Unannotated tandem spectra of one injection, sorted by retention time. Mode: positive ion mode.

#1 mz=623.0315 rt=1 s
623.032 (952), 559.022 (45), 558.019 (349), 541.008 (123), 540.007 (999), 478.987 (53), 477.989 (419), 475.993 (234), 457.984 (71), 455.988 (211), 415.973 (147), 413.976 (156), 395.967 (47), 393.970 (248), 353.955 (61), 351.959 (82), 331.953 (126), 291.940 (55), 290.926 (46), 289.942 (62), 287.950 (50), 269.939 (51)

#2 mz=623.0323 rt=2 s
623.032 (911), 559.018 (40), 558.015 (358), 541.006 (122), 540.006 (999), 478.987 (59), 477.989 (382), 475.993 (256), 457.983 (70), 455.988 (186), 415.971 (156), 413.976 (152), 395.962 (55), 393.971 (250), 373.965 (55), 353.955 (58), 351.961 (86), 333.948 (44), 331.953 (123), 290.930 (50), 289.944 (77), 287.947 (62)

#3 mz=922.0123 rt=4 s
922.011 (999), 789.983 (55), 677.969 (53), 643.997 (34), 303.069 (31), 301.141 (106)

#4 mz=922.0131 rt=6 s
922.022 (999), 821.193 (36), 790.007 (35), 677.978 (47), 644.020 (47), 433.091 (37), 301.147 (103), 301.123 (39), 266.991 (36)

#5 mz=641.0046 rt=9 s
602.973 (166), 602.026 (999), 582.004 (207), 540.038 (214), 539.964 (192), 538.014 (183), 458.857 (171), 422.800 (210), 411.228 (178), 163.027 (175)

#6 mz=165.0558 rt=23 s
153.043 (114), 149.029 (55), 135.030 (60), 124.054 (34), 123.043 (243), 121.086 (135), 120.082 (881), 119.048 (191), 118.066 (42), 107.049 (50), 103.056 (999), 102.065 (36), 102.046 (65), 96.058 (72), 95.052 (307)

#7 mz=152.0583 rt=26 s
152.061 (331), 147.038 (74), 136.025 (179), 135.031 (999), 134.049 (103), 128.048 (266), 111.037 (111), 110.039 (770), 107.034 (132)

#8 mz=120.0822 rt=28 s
120.080 (222), 118.061 (56), 118.033 (67), 104.058 (371), 103.057 (999), 102.042 (56), 102.017 (52)

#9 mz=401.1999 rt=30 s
381.180 (47), 337.177 (43), 302.121 (59), 276.161 (51), 269.110 (43), 267.107 (65), 250.093 (50), 213.080 (69), 197.136 (41), 188.109 (45), 187.108 (999), 185.087 (154), 182.081 (62), 165.049 (47), 147.047 (47), 143.121 (41), 137.043 (158), 136.073 (208), 129.102 (46), 123.036 (49), 120.081 (70), 119.047 (75)

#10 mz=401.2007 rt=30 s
302.136 (66), 281.083 (41), 215.101 (45), 213.080 (56), 209.095 (48), 203.101 (57), 200.088 (45), 197.094 (81), 188.119 (74), 187.108 (999), 185.092 (129), 182.084 (105), 175.116 (62), 169.093 (67), 165.055 (150), 147.049 (58), 145.057 (41), 137.046 (151), 136.079 (158), 130.089 (65), 123.045 (46), 120.084 (55)

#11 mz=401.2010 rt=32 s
302.136 (68), 267.088 (99), 215.105 (33), 213.074 (53), 197.090 (46), 188.111 (104), 188.086 (37), 187.110 (999), 185.094 (179), 182.072 (79), 169.099 (58), 165.055 (55), 150.064 (32), 149.063 (37), 141.107 (46), 137.048 (71), 136.072 (66), 126.077 (42), 120.084 (92), 116.074 (35), 114.058 (50), 103.056 (40)

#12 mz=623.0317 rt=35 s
623.031 (946), 558.017 (316), 541.010 (128), 540.006 (999), 478.991 (52), 477.989 (337), 475.993 (213), 457.984 (69), 455.985 (200), 415.972 (114), 413.976 (129), 395.969 (54), 393.970 (217), 373.966 (43), 353.954 (35), 351.964 (91), 331.954 (103), 329.957 (40), 292.924 (36), 291.937 (54), 289.945 (72), 204.974 (40)

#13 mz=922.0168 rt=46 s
922.018 (999), 790.992 (51), 678.992 (49), 622.021 (108), 548.000 (56), 502.204 (51), 455.089 (51), 397.179 (51), 262.122 (59), 152.051 (51)

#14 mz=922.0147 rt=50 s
922.018 (999), 645.224 (35), 424.155 (56), 359.046 (40), 301.139 (57), 246.183 (40), 201.124 (42), 187.100 (36), 95.006 (35)

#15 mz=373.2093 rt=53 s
300.144 (33), 243.147 (55), 227.071 (44), 216.143 (131), 215.140 (999), 201.125 (295), 199.071 (33), 198.111 (45), 197.124 (76), 192.089 (37), 184.102 (42), 173.102 (52), 157.072 (36), 156.103 (78), 147.111 (37), 147.080 (37), 141.104 (75), 141.062 (41), 138.096 (49), 131.084 (133), 113.038 (34), 102.058 (49)

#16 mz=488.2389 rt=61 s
316.144 (97), 298.126 (102), 260.094 (61), 248.163 (97), 242.117 (61), 229.128 (155), 229.104 (92), 214.072 (65), 213.155 (62), 211.108 (67), 202.126 (110), 201.124 (999), 185.096 (137), 183.113 (113), 174.092 (108), 173.092 (845), 173.057 (83), 171.076 (67), 157.098 (143), 153.065 (66), 130.089 (71), 129.106 (94)

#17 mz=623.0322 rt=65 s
623.031 (904), 559.017 (41), 558.017 (321), 541.010 (121), 540.005 (999), 478.990 (47), 477.989 (382), 475.991 (211), 457.981 (70), 455.987 (197), 415.971 (159), 413.976 (148), 395.968 (56), 393.972 (231), 373.965 (46), 353.955 (44), 352.945 (44), 351.959 (90), 333.949 (39), 331.953 (117), 290.928 (45), 289.943 (79)

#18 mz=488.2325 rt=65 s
304.151 (89), 295.106 (54), 284.142 (66), 270.116 (56), 260.121 (178), 246.193 (55), 242.120 (71), 229.125 (148), 229.098 (68), 217.072 (93), 206.094 (53), 202.129 (141), 202.108 (64), 201.121 (962), 185.090 (166), 185.064 (88), 173.093 (999), 173.055 (67), 171.078 (123), 167.084 (54), 157.095 (143), 156.102 (103)

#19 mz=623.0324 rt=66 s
623.032 (937), 558.019 (329), 541.009 (122), 540.006 (999), 478.990 (44), 477.990 (399), 475.993 (224), 457.984 (57), 455.986 (190), 415.973 (144), 413.976 (152), 393.969 (238), 373.963 (55), 351.960 (97), 331.953 (128), 329.962 (40), 311.946 (40), 290.926 (47), 289.945 (72), 287.945 (49), 269.935 (42), 125.993 (39)

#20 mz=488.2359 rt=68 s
269.136 (71), 260.116 (191), 229.120 (329), 229.094 (111), 215.131 (90), 207.068 (63), 202.126 (194), 201.126 (999), 199.103 (76), 188.072 (69), 185.091 (121), 184.099 (74), 183.115 (118), 174.095 (90), 173.095 (927), 167.077 (88), 158.096 (119), 157.100 (193), 156.106 (67), 147.106 (63), 109.071 (67), 98.027 (66)

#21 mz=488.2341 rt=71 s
298.133 (62), 270.112 (58), 261.130 (65), 260.128 (127), 229.114 (204), 217.083 (57), 202.127 (104), 201.121 (999), 199.074 (50), 185.091 (135), 184.091 (58), 183.116 (55), 174.083 (51), 173.093 (909), 171.079 (73), 166.092 (70), 157.104 (65), 141.106 (122), 130.071 (74), 129.073 (48), 113.116 (54), 110.075 (90)

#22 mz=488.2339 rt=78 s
486.156 (28), 298.141 (47), 260.125 (102), 245.115 (55), 229.116 (208), 211.108 (37), 209.090 (61), 209.054 (36), 203.127 (38), 202.123 (59), 201.125 (999), 185.093 (51), 185.068 (50), 183.117 (58), 183.098 (40), 174.098 (43), 173.092 (828), 166.073 (28), 158.103 (43), 157.103 (115), 156.087 (28), 138.087 (34)

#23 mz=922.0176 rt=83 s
922.015 (999), 789.978 (50), 634.151 (31), 222.090 (32)

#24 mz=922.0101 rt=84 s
922.014 (999), 789.999 (64), 564.227 (40), 452.191 (39), 425.138 (37), 349.025 (39)

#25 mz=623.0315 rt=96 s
623.031 (875), 559.019 (48), 558.017 (317), 541.009 (131), 540.006 (999), 478.985 (41), 477.988 (390), 475.996 (237), 457.984 (66), 455.987 (202), 415.972 (156), 413.976 (140), 395.969 (41), 393.971 (219), 373.964 (50), 353.952 (58), 351.961 (87), 333.951 (44), 331.953 (123), 329.954 (52), 290.925 (46), 289.942 (76)

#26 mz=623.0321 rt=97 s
623.032 (934), 558.017 (349), 541.008 (113), 540.007 (999), 478.992 (44), 477.989 (401), 475.993 (232), 457.986 (52), 455.988 (242), 415.972 (151), 413.978 (149), 395.968 (49), 393.971 (238), 353.956 (62), 351.958 (88), 333.947 (43), 331.954 (125), 291.939 (49), 290.930 (47), 289.944 (65), 269.937 (42), 245.936 (46)

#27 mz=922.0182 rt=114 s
922.010 (999), 790.005 (57), 701.611 (31), 421.226 (32), 277.166 (42)

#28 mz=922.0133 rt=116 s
922.010 (999), 733.092 (40), 622.019 (40), 602.600 (40), 464.202 (45), 316.083 (47), 301.140 (52)

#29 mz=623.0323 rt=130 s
623.033 (888), 558.018 (326), 541.012 (129), 540.006 (999), 478.990 (46), 477.989 (406), 475.995 (229), 457.984 (68), 455.987 (204), 415.973 (159), 413.976 (139), 395.970 (46), 393.969 (233), 373.966 (45), 353.955 (49), 351.960 (84), 333.951 (47), 331.953 (122), 329.957 (45), 291.939 (46), 289.944 (82), 287.948 (59)

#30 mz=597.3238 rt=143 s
597.322 (252), 367.195 (32), 365.092 (25), 356.183 (49), 355.205 (111), 335.138 (23), 310.180 (27), 245.167 (163), 244.165 (999), 227.103 (51), 226.151 (99), 226.116 (26), 225.128 (72), 209.088 (41), 198.129 (50), 197.129 (139), 181.098 (74), 147.116 (163), 131.079 (30), 130.086 (75), 129.105 (162), 102.059 (112)

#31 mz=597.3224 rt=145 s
582.260 (28), 373.201 (27), 367.199 (33), 356.203 (34), 355.198 (162), 310.176 (42), 246.164 (42), 245.178 (91), 245.147 (48), 244.166 (999), 244.106 (46), 227.091 (31), 226.155 (199), 225.122 (63), 213.089 (41), 197.132 (211), 181.097 (42), 147.114 (185), 130.089 (36), 129.099 (53), 129.069 (41), 102.055 (76)

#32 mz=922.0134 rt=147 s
922.016 (999), 522.185 (45), 495.165 (39), 409.210 (48), 371.232 (39), 338.204 (44), 305.249 (39), 301.073 (63), 300.185 (47), 298.091 (44), 245.112 (52), 189.116 (41)

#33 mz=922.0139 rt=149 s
922.019 (999), 813.397 (51), 678.308 (49), 653.276 (49), 621.192 (47), 409.145 (50), 345.171 (54), 345.081 (71), 330.213 (52), 303.083 (71), 302.077 (100), 301.068 (339), 284.123 (71), 283.136 (49), 229.121 (49)

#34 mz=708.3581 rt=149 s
509.238 (66), 508.232 (204), 346.180 (224), 345.177 (999), 328.150 (230), 327.164 (92), 310.142 (63), 262.073 (54), 261.120 (54), 248.121 (126), 244.124 (60), 233.124 (190), 231.097 (123), 230.111 (139), 227.122 (120), 226.116 (603), 201.125 (212), 198.131 (142), 173.129 (319), 157.126 (60), 136.077 (242), 97.056 (49)

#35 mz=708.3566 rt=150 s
508.234 (213), 388.185 (67), 364.170 (64), 346.176 (178), 345.177 (999), 345.105 (73), 329.062 (61), 328.155 (150), 327.160 (175), 249.128 (58), 248.129 (342), 231.100 (150), 230.114 (163), 227.117 (99), 226.119 (506), 226.083 (61), 201.121 (193), 198.123 (110), 187.114 (67), 173.126 (101), 166.089 (64), 136.080 (165)

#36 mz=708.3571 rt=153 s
509.241 (42), 508.234 (202), 389.180 (54), 364.179 (52), 346.170 (136), 345.175 (999), 328.152 (157), 327.170 (184), 261.121 (40), 248.126 (188), 233.130 (37), 231.099 (122), 230.110 (95), 227.120 (90), 226.119 (638), 213.087 (43), 201.124 (440), 198.123 (124), 173.130 (372), 173.100 (43), 136.078 (223), 115.087 (49)

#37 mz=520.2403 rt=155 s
298.129 (86), 292.128 (125), 276.105 (90), 275.102 (499), 270.125 (133), 257.095 (68), 245.114 (80), 243.110 (59), 229.128 (76), 201.119 (334), 188.118 (58), 187.112 (59), 187.086 (60), 160.100 (145), 159.092 (999), 157.045 (64), 144.085 (68), 136.083 (63), 132.083 (114), 130.066 (119), 110.070 (60), 102.058 (62)

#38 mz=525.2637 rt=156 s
351.197 (96), 316.167 (81), 312.190 (111), 301.149 (351), 284.114 (111), 283.140 (120), 281.135 (94), 255.146 (94), 245.129 (119), 244.128 (999), 239.103 (89), 228.104 (122), 227.106 (189), 226.123 (124), 219.111 (94), 215.131 (97), 197.132 (213), 172.107 (203), 156.079 (85), 155.081 (456), 147.074 (351), 127.089 (371)

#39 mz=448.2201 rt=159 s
235.109 (110), 234.125 (310), 234.090 (88), 221.094 (87), 219.150 (189), 217.097 (322), 206.100 (75), 203.103 (337), 188.107 (259), 187.110 (999), 181.070 (80), 175.087 (433), 175.030 (78), 170.069 (91), 157.078 (83), 144.104 (89), 144.069 (94), 143.118 (71), 136.060 (84), 130.088 (108), 130.067 (420), 120.084 (412)

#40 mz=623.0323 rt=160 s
623.033 (983), 558.018 (384), 541.011 (107), 540.007 (999), 478.983 (54), 477.989 (400), 475.993 (220), 457.982 (71), 455.988 (182), 415.973 (150), 413.978 (163), 395.966 (48), 393.970 (244), 373.964 (45), 353.950 (46), 351.958 (98), 349.962 (46), 333.947 (45), 331.952 (133), 290.926 (42), 289.945 (80), 269.937 (43)

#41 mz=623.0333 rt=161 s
623.032 (848), 559.021 (42), 558.016 (335), 541.010 (101), 540.006 (999), 477.989 (355), 475.994 (223), 457.978 (66), 455.989 (176), 415.970 (135), 413.977 (147), 395.969 (52), 393.969 (205), 353.957 (62), 351.961 (82), 333.951 (43), 331.954 (141), 329.958 (41), 311.948 (40), 290.929 (49), 289.943 (81), 287.952 (44)

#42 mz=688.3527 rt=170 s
688.346 (240), 556.290 (139), 529.258 (65), 528.306 (192), 457.234 (190), 444.217 (78), 443.211 (374), 443.160 (112), 429.234 (320), 415.218 (110), 398.202 (129), 397.214 (76), 345.143 (163), 344.145 (999), 316.148 (253), 298.136 (112), 232.125 (119), 231.062 (195), 229.117 (131), 213.160 (156), 185.170 (83), 183.116 (69)

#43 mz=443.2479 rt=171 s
294.142 (72), 230.167 (82), 229.156 (999), 229.122 (120), 227.172 (108), 215.143 (184), 203.127 (71), 201.127 (155), 201.106 (94), 200.146 (88), 199.179 (86), 187.113 (160), 186.126 (193), 186.096 (83), 185.168 (89), 182.132 (100), 147.077 (89), 141.104 (117), 130.043 (74), 127.089 (111), 120.084 (259), 116.069 (84)

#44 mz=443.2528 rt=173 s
327.071 (89), 232.142 (81), 230.151 (116), 229.155 (999), 229.125 (280), 219.127 (84), 217.117 (92), 215.138 (195), 215.105 (78), 213.092 (91), 201.126 (181), 197.126 (106), 188.115 (78), 187.104 (185), 187.078 (84), 186.125 (214), 182.052 (89), 173.094 (77), 167.080 (132), 141.106 (163), 127.089 (87), 116.074 (96)

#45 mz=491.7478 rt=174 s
343.124 (97), 342.125 (352), 314.136 (97), 301.146 (226), 270.110 (99), 261.124 (184), 245.136 (96), 244.129 (831), 230.155 (118), 229.156 (999), 228.133 (259), 227.103 (201), 213.090 (370), 211.109 (219), 200.141 (228), 194.086 (114), 183.116 (258), 181.104 (125), 180.104 (994), 155.082 (152), 147.077 (194), 130.051 (101)

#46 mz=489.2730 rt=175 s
342.132 (239), 301.146 (88), 270.113 (71), 261.124 (149), 245.079 (106), 244.129 (353), 229.156 (651), 227.106 (142), 213.086 (395), 211.113 (112), 201.125 (86), 200.141 (97), 194.086 (106), 185.092 (129), 183.112 (195), 181.103 (171), 180.102 (999), 169.133 (133), 155.087 (86), 147.072 (141), 141.105 (69), 130.051 (76)

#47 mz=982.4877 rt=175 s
982.489 (999), 757.375 (113), 756.352 (249), 755.361 (909), 739.356 (383), 683.348 (219), 682.342 (447), 665.305 (152), 654.346 (155), 569.264 (256), 552.226 (180), 513.246 (111), 512.221 (138), 456.176 (131), 455.216 (399), 427.215 (120), 414.232 (501), 342.124 (607), 301.149 (642), 245.133 (172), 244.129 (867), 228.131 (211)

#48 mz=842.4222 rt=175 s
842.418 (113), 629.286 (140), 628.292 (608), 611.275 (98), 610.275 (330), 600.313 (116), 528.282 (387), 527.284 (999), 527.218 (233), 410.162 (129), 400.167 (187), 382.178 (223), 331.159 (120), 316.147 (204), 313.149 (658), 295.139 (350), 286.174 (115), 259.135 (100), 242.109 (311), 229.122 (138), 224.102 (187), 215.140 (676)

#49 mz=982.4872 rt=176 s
982.490 (731), 756.363 (294), 755.359 (775), 740.369 (173), 739.365 (370), 683.337 (175), 682.340 (447), 665.311 (128), 654.346 (131), 569.250 (303), 512.230 (184), 456.173 (113), 455.215 (337), 427.222 (105), 414.235 (483), 343.132 (156), 342.129 (538), 301.148 (598), 245.132 (184), 244.129 (999), 228.136 (214), 213.086 (196)

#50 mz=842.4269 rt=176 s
842.430 (131), 629.300 (185), 628.295 (626), 611.283 (127), 610.281 (426), 610.238 (146), 557.234 (134), 528.287 (215), 527.282 (999), 428.177 (173), 410.164 (132), 400.185 (127), 313.148 (361), 295.137 (265), 286.173 (176), 285.161 (127), 242.112 (289), 229.124 (222), 224.100 (197), 215.138 (784), 201.125 (114), 155.081 (129)

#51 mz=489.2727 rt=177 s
342.131 (345), 301.149 (196), 293.077 (95), 244.129 (516), 230.156 (128), 229.155 (644), 227.107 (148), 213.089 (633), 211.107 (124), 195.079 (92), 194.086 (94), 185.094 (163), 183.113 (325), 181.107 (174), 180.102 (999), 169.138 (96), 155.120 (85), 155.083 (234), 147.078 (263), 141.106 (102), 130.051 (144), 127.087 (96)

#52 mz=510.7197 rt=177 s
286.178 (132), 286.146 (64), 284.162 (146), 229.153 (107), 227.174 (158), 215.138 (88), 214.127 (117), 213.125 (999), 213.090 (127), 211.144 (97), 205.103 (63), 201.130 (61), 201.109 (61), 200.152 (92), 199.181 (148), 197.132 (66), 183.147 (215), 183.112 (125), 182.129 (197), 169.097 (120), 141.099 (148), 116.077 (81)

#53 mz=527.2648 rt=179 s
512.232 (296), 494.229 (175), 455.214 (187), 342.131 (999), 315.166 (377), 298.136 (481), 283.131 (187), 230.113 (183), 229.140 (211), 228.136 (669), 226.118 (247), 225.100 (172), 215.138 (243), 213.090 (673), 211.108 (541), 201.088 (252), 200.104 (202), 185.164 (217), 185.088 (205), 183.116 (552), 155.084 (336), 127.091 (217)

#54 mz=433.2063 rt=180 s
318.169 (77), 316.125 (127), 288.146 (108), 270.121 (177), 243.118 (90), 229.121 (122), 205.096 (104), 202.127 (114), 201.126 (494), 189.078 (239), 188.074 (999), 175.089 (84), 173.127 (84), 173.094 (93), 173.079 (88), 159.093 (191), 146.059 (214), 144.082 (90), 132.077 (103), 124.076 (88), 120.085 (79), 107.052 (84)

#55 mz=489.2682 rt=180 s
342.119 (370), 312.197 (98), 244.132 (441), 230.161 (99), 229.151 (541), 220.123 (119), 213.159 (134), 213.090 (364), 211.112 (153), 211.082 (116), 201.124 (266), 199.114 (106), 185.096 (101), 183.111 (334), 181.105 (145), 180.104 (999), 169.141 (134), 169.099 (110), 162.095 (90), 155.085 (114), 147.074 (145), 127.087 (123)

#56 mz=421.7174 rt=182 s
382.170 (89), 321.139 (98), 313.126 (67), 311.126 (66), 285.146 (114), 279.180 (74), 243.118 (81), 242.117 (167), 230.116 (113), 229.163 (73), 229.118 (216), 224.103 (147), 221.050 (70), 215.140 (500), 202.120 (72), 201.125 (999), 201.084 (94), 192.105 (66), 183.110 (105), 169.130 (138), 167.080 (72), 155.087 (68)

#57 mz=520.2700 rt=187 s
362.134 (44), 350.170 (76), 295.124 (44), 276.127 (44), 272.158 (51), 259.092 (62), 257.210 (44), 255.150 (67), 245.132 (76), 244.108 (46), 217.131 (97), 213.123 (47), 204.100 (73), 203.102 (999), 201.089 (56), 184.119 (53), 181.104 (48), 179.116 (55), 171.108 (221), 146.063 (62), 143.121 (152), 120.083 (334)

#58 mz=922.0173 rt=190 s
922.012 (999), 678.001 (75), 547.241 (89), 537.086 (46), 499.186 (56), 491.213 (49), 439.166 (59), 433.145 (51), 330.191 (48), 310.082 (47), 298.098 (47), 284.110 (46), 282.128 (67), 281.115 (50), 263.112 (60), 244.100 (65), 229.153 (46), 201.121 (59), 198.072 (51), 171.125 (48), 170.090 (51), 155.088 (132)

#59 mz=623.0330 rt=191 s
623.031 (905), 559.020 (53), 558.018 (366), 541.012 (118), 540.006 (999), 478.987 (58), 477.988 (428), 475.995 (252), 457.980 (71), 455.987 (210), 415.974 (144), 413.976 (170), 395.966 (56), 393.969 (235), 373.963 (56), 353.957 (40), 351.960 (101), 331.952 (112), 329.960 (63), 291.940 (46), 289.943 (65), 269.937 (43)

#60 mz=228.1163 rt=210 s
223.155 (38), 221.086 (43), 214.069 (49), 213.064 (106), 196.085 (37), 195.059 (38), 186.080 (124), 186.045 (34), 185.106 (44), 185.073 (999), 185.032 (58), 184.103 (35), 175.120 (89), 175.096 (39), 168.060 (60), 167.060 (177), 167.027 (57), 156.079 (140), 147.116 (95), 129.103 (70), 110.072 (226), 102.058 (36)

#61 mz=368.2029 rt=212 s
366.230 (165), 366.188 (131), 359.193 (163), 358.208 (121), 248.160 (322), 245.149 (136), 235.145 (340), 226.123 (323), 207.114 (121), 198.126 (244), 185.085 (144), 174.134 (113), 170.059 (126), 147.115 (166), 138.067 (112), 137.083 (145), 136.077 (999), 129.102 (192), 121.082 (122), 120.085 (196), 115.087 (206), 110.063 (128)

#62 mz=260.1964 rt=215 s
255.153 (71), 229.068 (68), 221.106 (66), 217.114 (67), 203.099 (74), 202.094 (66), 197.128 (87), 194.125 (66), 176.116 (69), 175.124 (95), 148.116 (70), 147.115 (468), 139.049 (69), 136.079 (77), 131.090 (69), 130.088 (999), 130.047 (72), 129.103 (191), 128.076 (67), 112.075 (156), 110.072 (132), 105.069 (94)

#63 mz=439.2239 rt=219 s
424.146 (117), 396.150 (155), 356.147 (250), 352.196 (119), 267.107 (233), 253.132 (134), 239.117 (104), 235.117 (180), 230.137 (85), 229.155 (523), 227.101 (268), 221.100 (133), 215.139 (999), 213.162 (173), 199.107 (203), 173.128 (250), 171.114 (93), 169.130 (95), 162.106 (99), 156.076 (172), 143.121 (365), 110.074 (308)

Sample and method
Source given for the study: animalia
Acquired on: maXis
Preparation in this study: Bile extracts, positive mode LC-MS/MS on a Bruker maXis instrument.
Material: bile
Method: positive mode LC-MS/MS, maXis
Title: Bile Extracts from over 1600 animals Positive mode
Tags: Bile Acids, Animals, Bile Salts
MassIVE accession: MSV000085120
